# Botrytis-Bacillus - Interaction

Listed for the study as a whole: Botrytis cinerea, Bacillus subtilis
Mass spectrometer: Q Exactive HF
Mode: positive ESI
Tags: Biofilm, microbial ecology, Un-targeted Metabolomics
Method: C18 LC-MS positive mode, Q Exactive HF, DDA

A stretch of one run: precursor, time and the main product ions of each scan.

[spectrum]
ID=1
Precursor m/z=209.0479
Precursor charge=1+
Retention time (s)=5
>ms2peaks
(81.8749 142)
(143.9650 259)
(144.9390 159)
(185.9272 294)
(203.9380 999)

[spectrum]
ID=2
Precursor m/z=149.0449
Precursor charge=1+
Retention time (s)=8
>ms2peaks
(73.0473 474)
(75.0267 296)
(78.9134 73)
(79.9496 119)
(91.0579 999)
(93.0375 556)
(115.9702 241)
(116.9664 181)
(121.0288 408)
(121.0378 72)
(138.9858 139)
(143.9764 125)
(149.0443 529)

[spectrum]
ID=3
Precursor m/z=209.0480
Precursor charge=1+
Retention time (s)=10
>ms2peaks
(93.8780 149)
(185.9270 195)
(203.9382 999)
(209.0467 458)

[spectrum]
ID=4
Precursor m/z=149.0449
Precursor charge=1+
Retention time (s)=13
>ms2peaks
(70.0265 77)
(73.0473 359)
(75.0268 310)
(91.0578 999)
(93.0372 480)
(115.9698 223)
(116.9664 159)
(121.0285 318)
(138.9864 180)
(149.0445 543)

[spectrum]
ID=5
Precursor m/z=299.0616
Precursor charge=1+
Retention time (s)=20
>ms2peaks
(73.0472 54)
(91.0578 79)
(152.0722 56)
(182.9760 49)
(184.0773 46)
(210.2378 55)
(211.0084 57)
(266.9989 44)
(267.1129 48)
(283.0295 188)
(285.0281 98)
(299.0624 999)

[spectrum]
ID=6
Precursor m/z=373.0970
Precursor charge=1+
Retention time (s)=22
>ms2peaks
(55.0550 159)
(75.9278 42)
(91.0581 60)
(116.9661 48)
(142.9819 41)
(158.9768 570)
(171.0133 150)
(182.9764 119)
(184.9935 73)
(195.0130 47)
(200.9874 51)
(213.0237 999)
(224.2185 73)
(255.0348 90)

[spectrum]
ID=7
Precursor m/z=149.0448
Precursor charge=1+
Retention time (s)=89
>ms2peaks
(73.0473 421)
(75.0268 266)
(80.0637 78)
(91.0579 999)
(93.0373 477)
(115.9701 247)
(116.9661 105)
(121.0285 418)
(121.0398 126)
(138.9859 101)
(141.9058 100)
(149.0446 639)

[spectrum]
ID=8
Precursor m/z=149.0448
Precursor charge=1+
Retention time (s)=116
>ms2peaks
(73.0474 388)
(75.0268 290)
(91.0580 999)
(93.0375 482)
(115.9700 318)
(121.0286 421)
(121.0407 98)
(121.0649 301)
(149.0448 542)

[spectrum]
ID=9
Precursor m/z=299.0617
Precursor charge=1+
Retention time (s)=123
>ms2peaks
(62.9209 35)
(160.8175 38)
(160.9722 42)
(190.0283 40)
(211.0872 76)
(218.7495 38)
(223.0862 218)
(249.1033 81)
(266.9987 63)
(267.1130 602)
(281.0535 61)
(283.0296 236)
(285.0275 114)
(299.0614 999)

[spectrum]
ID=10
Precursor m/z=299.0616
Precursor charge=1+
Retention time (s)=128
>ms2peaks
(91.0581 45)
(185.0709 39)
(211.0862 57)
(213.0653 29)
(223.0863 341)
(225.2074 30)
(249.1021 77)
(267.1128 999)
(268.9977 43)
(283.0299 131)
(285.0286 84)
(299.0616 663)

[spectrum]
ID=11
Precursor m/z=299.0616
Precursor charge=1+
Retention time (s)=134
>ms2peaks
(51.9687 29)
(73.0474 40)
(185.0711 32)
(207.1490 34)
(211.0860 72)
(223.0864 214)
(249.1024 104)
(267.0803 48)
(267.1128 999)
(283.0301 101)
(285.0296 70)
(290.9067 32)
(299.0616 604)

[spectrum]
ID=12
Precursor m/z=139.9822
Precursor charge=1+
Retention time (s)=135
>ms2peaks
(57.9357 24)
(74.0972 68)
(80.9457 251)
(95.0495 40)
(95.0607 22)
(98.9559 51)
(116.9661 999)
(139.9821 522)

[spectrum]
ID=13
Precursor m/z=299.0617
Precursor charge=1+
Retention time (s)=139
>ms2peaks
(169.0759 23)
(185.0712 47)
(207.0934 19)
(211.0870 92)
(213.0654 25)
(223.0863 275)
(249.1022 105)
(267.1126 999)
(268.9983 19)
(281.0540 20)
(281.0914 20)
(283.0305 54)
(285.0282 40)
(299.0615 256)

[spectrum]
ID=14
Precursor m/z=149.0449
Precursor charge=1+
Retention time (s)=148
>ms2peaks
(73.0474 404)
(75.0267 227)
(82.8825 115)
(91.0581 999)
(93.0372 578)
(93.0708 128)
(115.9703 229)
(121.0285 421)
(149.0450 572)

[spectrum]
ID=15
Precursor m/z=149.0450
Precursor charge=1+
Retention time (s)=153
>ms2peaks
(72.0499 117)
(73.0474 563)
(75.0268 252)
(76.0361 112)
(91.0581 999)
(93.0372 499)
(115.9698 311)
(121.0286 365)
(121.0392 109)
(121.0652 290)
(149.0445 580)

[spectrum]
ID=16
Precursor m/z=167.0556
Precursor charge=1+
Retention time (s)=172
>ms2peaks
(79.0550 443)
(93.0702 419)
(110.0115 321)
(111.0145 305)
(121.1012 489)
(124.0441 282)
(167.0551 999)

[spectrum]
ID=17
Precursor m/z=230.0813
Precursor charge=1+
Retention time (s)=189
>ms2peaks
(129.0700 101)
(156.0808 999)
(184.0757 579)
(212.0705 311)
(230.0808 26)

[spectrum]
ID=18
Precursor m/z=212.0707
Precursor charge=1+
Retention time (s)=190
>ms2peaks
(128.0620 14)
(129.0700 168)
(156.0808 999)
(184.0756 331)
(212.0704 131)

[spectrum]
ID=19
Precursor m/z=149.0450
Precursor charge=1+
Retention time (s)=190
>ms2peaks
(73.0008 150)
(73.0472 461)
(75.0266 305)
(91.0580 999)
(93.0374 691)
(93.0701 226)
(115.9699 147)
(121.0285 401)
(121.0646 186)
(149.0451 518)

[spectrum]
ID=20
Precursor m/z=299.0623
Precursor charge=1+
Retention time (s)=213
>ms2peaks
(69.0704 462)
(93.0705 291)
(141.0678 312)
(141.0804 269)
(181.0128 999)
(221.0327 478)
(221.0588 662)
(285.0280 475)

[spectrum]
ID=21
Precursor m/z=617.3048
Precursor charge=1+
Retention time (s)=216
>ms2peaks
(161.1993 49)
(224.2837 107)
(271.0580 52)
(332.3548 58)
(455.2565 60)
(476.2252 522)
(558.2772 53)
(617.3040 999)

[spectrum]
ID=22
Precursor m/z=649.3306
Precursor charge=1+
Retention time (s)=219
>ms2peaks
(96.1201 65)
(182.1167 86)
(224.2828 160)
(358.1473 95)
(362.7880 60)
(516.2610 118)
(557.2689 146)
(590.2910 159)
(649.3286 999)

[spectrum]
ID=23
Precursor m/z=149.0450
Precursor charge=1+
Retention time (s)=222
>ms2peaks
(73.0474 498)
(75.0265 260)
(91.0580 999)
(93.0368 478)
(93.0704 173)
(102.1073 111)
(121.0284 455)
(121.0386 163)
(121.0645 214)
(149.0450 501)

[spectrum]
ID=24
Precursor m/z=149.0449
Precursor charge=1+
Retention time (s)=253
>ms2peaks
(65.0392 295)
(73.0475 347)
(75.0267 301)
(91.0578 999)
(93.0373 676)
(115.9701 156)
(121.0287 930)
(149.0446 570)

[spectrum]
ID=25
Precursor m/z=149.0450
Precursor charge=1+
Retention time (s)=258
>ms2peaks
(65.0391 173)
(73.0473 453)
(74.0283 119)
(75.0269 225)
(79.0550 124)
(91.0581 999)
(93.0373 746)
(121.0285 523)
(121.0383 128)
(149.0448 533)

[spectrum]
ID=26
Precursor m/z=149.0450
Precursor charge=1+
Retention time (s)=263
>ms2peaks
(65.0391 106)
(73.0472 525)
(75.0268 201)
(83.8689 97)
(91.0580 999)
(93.0368 455)
(121.0284 452)
(121.0380 127)
(133.0151 98)
(149.0449 445)

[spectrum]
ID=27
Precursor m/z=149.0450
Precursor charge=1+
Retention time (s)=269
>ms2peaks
(65.0391 209)
(73.0473 383)
(75.0266 284)
(91.0580 999)
(93.0367 510)
(121.0287 618)
(121.0384 139)
(149.0448 524)

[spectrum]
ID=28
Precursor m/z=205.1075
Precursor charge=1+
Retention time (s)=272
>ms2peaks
(94.1324 33)
(149.0448 95)
(151.0245 125)
(153.0036 76)
(155.0190 240)
(161.0962 36)
(167.0555 521)
(169.0347 768)
(171.0139 999)
(177.0760 44)
(195.0869 357)
(197.0660 321)

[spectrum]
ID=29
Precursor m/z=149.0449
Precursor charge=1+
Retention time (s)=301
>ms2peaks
(65.0390 174)
(73.0475 265)
(75.0268 180)
(91.0579 999)
(92.1143 96)
(93.0371 351)
(121.0292 494)
(121.0382 150)
(145.8893 98)
(149.0452 416)

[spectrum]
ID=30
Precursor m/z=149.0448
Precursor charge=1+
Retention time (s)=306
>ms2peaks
(65.0390 154)
(73.0475 355)
(75.0266 200)
(91.0580 999)
(93.0371 414)
(121.0286 640)
(121.0389 164)
(123.1463 120)
(124.0636 108)
(143.1149 100)
(149.0451 396)

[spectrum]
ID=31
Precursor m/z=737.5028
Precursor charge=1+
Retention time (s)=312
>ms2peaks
(70.0657 123)
(78.9021 52)
(81.9424 66)
(129.9528 50)
(261.7548 62)
(303.3367 167)
(528.0679 56)
(645.9899 57)
(721.4855 63)
(737.5015 999)

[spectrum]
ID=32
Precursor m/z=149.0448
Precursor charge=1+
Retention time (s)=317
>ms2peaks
(65.0392 132)
(73.0473 438)
(75.0266 296)
(91.0580 999)
(93.0376 553)
(121.0285 603)
(121.0388 141)
(121.0645 136)
(149.0450 393)

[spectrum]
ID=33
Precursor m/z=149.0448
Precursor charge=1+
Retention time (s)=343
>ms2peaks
(65.0391 277)
(73.0471 455)
(75.0266 328)
(91.0579 999)
(93.0371 400)
(121.0286 810)
(121.0379 176)
(149.0448 506)

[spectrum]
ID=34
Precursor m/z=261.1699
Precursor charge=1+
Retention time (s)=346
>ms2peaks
(155.0190 247)
(167.0554 186)
(169.0346 950)
(171.0139 716)
(195.0866 307)
(197.0659 999)
(199.0451 500)
(209.1024 243)
(223.1180 527)
(225.0971 896)
(227.0765 293)
(237.1337 258)
(251.1492 722)
(253.1283 405)

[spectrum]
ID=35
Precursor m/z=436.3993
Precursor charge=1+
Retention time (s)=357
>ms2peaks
(57.0706 94)
(74.0970 999)
(303.3181 61)
(402.3497 51)

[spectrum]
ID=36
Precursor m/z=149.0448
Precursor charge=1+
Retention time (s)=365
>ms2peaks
(65.0393 244)
(73.0476 295)
(75.0267 244)
(91.0582 796)
(93.0370 294)
(121.0286 999)
(121.0387 260)
(149.0446 369)

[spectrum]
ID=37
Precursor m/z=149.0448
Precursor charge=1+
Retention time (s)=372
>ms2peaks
(91.0578 999)
(102.0522 394)
(121.0289 793)

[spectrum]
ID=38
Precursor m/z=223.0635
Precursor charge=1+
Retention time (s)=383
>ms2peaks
(52.0623 150)
(53.9765 136)
(91.0579 197)
(219.0291 999)
(223.0627 381)

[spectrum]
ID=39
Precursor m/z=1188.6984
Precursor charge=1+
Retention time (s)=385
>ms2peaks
(132.0734 51)
(303.3175 54)
(320.2311 68)
(365.2543 43)
(391.2679 116)
(481.2610 80)
(671.4722 79)
(707.4356 44)
(742.5087 77)
(814.4980 59)
(832.4990 67)
(945.5910 61)
(1058.6674 180)
(1188.6997 999)

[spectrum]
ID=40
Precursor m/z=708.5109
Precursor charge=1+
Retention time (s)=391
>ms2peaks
(55.0283 38)
(55.0308 20)
(57.0706 117)
(303.3273 72)
(317.3567 15)
(327.0778 199)
(383.1401 359)
(435.4532 19)
(439.2028 532)
(483.1142 20)
(495.2654 999)
(551.3272 524)
(607.3927 334)
(663.4583 79)

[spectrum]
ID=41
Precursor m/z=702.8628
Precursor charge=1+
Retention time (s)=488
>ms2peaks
(77.0384 20)
(90.9771 562)
(158.9640 495)
(226.9514 999)
(283.8692 22)
(294.9370 29)
(301.2469 20)
(358.3272 19)
(362.9249 51)
(594.7856 19)

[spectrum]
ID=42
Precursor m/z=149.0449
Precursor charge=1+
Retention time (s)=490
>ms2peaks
(59.0900 536)
(73.0472 705)
(91.0576 999)
(93.0369 862)
(121.0288 986)
(149.0449 990)

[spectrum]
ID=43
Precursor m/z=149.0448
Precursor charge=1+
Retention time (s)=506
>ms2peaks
(65.0393 223)
(73.0474 567)
(75.0267 209)
(91.0579 999)
(93.0368 644)
(107.9062 247)
(113.9636 264)
(121.0287 641)
(121.0383 144)
(149.0444 757)

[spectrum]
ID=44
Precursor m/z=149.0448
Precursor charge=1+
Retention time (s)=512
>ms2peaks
(72.9375 196)
(73.0472 472)
(75.0267 458)
(79.9491 173)
(91.0578 999)
(93.0370 401)
(107.9061 321)
(113.9634 216)
(115.9700 373)
(121.0288 728)
(125.9164 167)
(131.9743 338)
(143.9272 315)
(149.0445 549)

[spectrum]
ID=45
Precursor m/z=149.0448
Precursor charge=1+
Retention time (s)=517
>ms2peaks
(72.9376 86)
(73.0474 217)
(75.0268 226)
(80.9677 93)
(91.0578 999)
(93.0369 393)
(107.9063 264)
(113.9642 117)
(115.9701 291)
(121.0285 262)
(121.0395 103)
(138.9860 123)
(143.9270 166)
(149.0447 395)

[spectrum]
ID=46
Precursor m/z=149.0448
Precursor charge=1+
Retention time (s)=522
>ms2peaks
(73.0472 341)
(75.0267 253)
(91.0578 999)
(93.0369 434)
(107.9066 234)
(113.9640 149)
(115.9702 459)
(116.9663 197)
(121.0285 502)
(121.0381 124)
(131.9745 145)
(138.9861 133)
(143.9268 203)
(149.0445 522)

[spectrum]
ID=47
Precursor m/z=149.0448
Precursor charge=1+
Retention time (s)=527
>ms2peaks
(65.0390 175)
(73.0474 328)
(75.0270 173)
(91.0578 999)
(93.0175 98)
(93.0378 447)
(107.9064 217)
(115.9700 332)
(116.9658 210)
(121.0288 455)
(121.0374 113)
(125.9171 143)
(138.9857 172)
(149.0444 455)

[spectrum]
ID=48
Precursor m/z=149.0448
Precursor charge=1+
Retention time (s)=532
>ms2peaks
(65.0390 126)
(73.0474 512)
(75.0267 247)
(79.9493 167)
(91.0579 999)
(93.0369 374)
(107.9063 206)
(115.9701 324)
(116.9662 185)
(121.0288 468)
(125.9166 122)
(138.9862 179)
(143.9265 173)
(149.0447 469)

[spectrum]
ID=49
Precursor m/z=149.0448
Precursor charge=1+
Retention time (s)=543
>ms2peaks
(65.0390 92)
(73.0476 434)
(75.0265 295)
(91.0579 999)
(93.0367 391)
(107.9061 175)
(115.9704 225)
(116.9655 99)
(121.0282 304)
(143.9773 96)
(149.0443 571)

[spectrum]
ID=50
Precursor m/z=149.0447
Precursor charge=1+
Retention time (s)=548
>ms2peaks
(65.0391 101)
(73.0473 288)
(75.0268 305)
(77.9368 101)
(79.9495 122)
(91.0578 999)
(93.0374 506)
(107.9057 147)
(115.9700 235)
(121.0283 429)
(131.9754 98)
(138.9860 135)
(143.9274 146)
(149.0447 395)

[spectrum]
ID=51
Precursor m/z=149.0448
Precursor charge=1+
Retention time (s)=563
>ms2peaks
(65.0390 119)
(73.0475 376)
(75.0266 224)
(84.9765 75)
(91.0578 999)
(93.0371 379)
(107.9064 116)
(115.9698 134)
(116.9661 92)
(121.0284 350)
(121.0385 105)
(149.0448 475)

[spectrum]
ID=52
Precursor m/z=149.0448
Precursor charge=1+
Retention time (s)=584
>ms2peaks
(65.0390 116)
(66.0167 84)
(73.0475 510)
(75.0268 349)
(91.0579 999)
(93.0374 569)
(115.9704 279)
(116.9661 101)
(121.0287 353)
(121.0643 89)
(132.1757 92)
(143.9266 90)
(149.0443 545)

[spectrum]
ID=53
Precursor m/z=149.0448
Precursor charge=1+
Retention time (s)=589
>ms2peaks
(65.0389 103)
(73.0472 445)
(75.0266 304)
(91.0578 999)
(93.0372 424)
(115.9703 169)
(121.0286 317)
(121.0389 113)
(121.0642 96)
(149.0446 646)

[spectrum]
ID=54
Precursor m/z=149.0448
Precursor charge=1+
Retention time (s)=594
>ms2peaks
(55.9504 95)
(65.0392 161)
(73.0473 428)
(75.0267 326)
(91.0579 999)
(93.0371 605)
(94.0769 101)
(115.9701 147)
(121.0286 368)
(121.0382 116)
(149.0441 572)
